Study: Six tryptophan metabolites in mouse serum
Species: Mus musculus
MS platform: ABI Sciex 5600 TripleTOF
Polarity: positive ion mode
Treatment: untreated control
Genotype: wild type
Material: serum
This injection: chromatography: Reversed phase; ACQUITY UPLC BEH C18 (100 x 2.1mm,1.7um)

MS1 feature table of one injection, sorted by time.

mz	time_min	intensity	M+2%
930.5521	15.80	4.8e3	-
881.5510	15.80	4.7e3	-
429.3157	15.84	7.6e3	-
788.5278	15.84	5.1e3	-
337.1654	15.84	4.7e3	-
407.7451	15.84	4.7e3	-
550.3808	15.88	7.9e3	-
524.3653	15.96	3.2e6	5
546.3472	15.96	9.6e4	5
482.3185	15.96	4.7e4	-
522.7075	15.96	1.6e4	-
506.3534	15.96	1.3e4	-
814.5089	15.96	1.2e4	-
553.3257	15.96	1.1e4	-
552.8302	15.96	9.7e3	-
555.3485	15.96	9.5e3	-
543.3389	15.96	8.8e3	-
290.6466	15.96	7.4e3	-
281.6607	15.96	6.3e3	-
311.1598	15.96	6.2e3	-
815.5005	15.96	5.5e3	-
669.9263	16.00	4.9e3	-
870.5549	16.00	4.8e3	-
638.3944	16.08	1.7e4	-
694.4215	16.08	1.3e4	-
822.5491	16.08	1.1e4	-
844.5288	16.08	6.2e3	-
786.5237	16.08	5.9e3	-
889.5478	16.08	4.4e3	-
399.2613	16.12	4.4e3	-
866.5522	16.16	5.3e3	-
785.5784	16.20	7.0e4	-
774.5550	16.20	1.5e4	-
912.5468	16.20	5.9e3	-
746.5589	16.20	5.7e3	-
868.5314	16.20	5.2e3	-
303.2292	16.24	2.8e4	-
874.5687	16.24	1.6e4	26
888.5490	16.24	6.7e3	-
879.5357	16.24	5.1e3	-
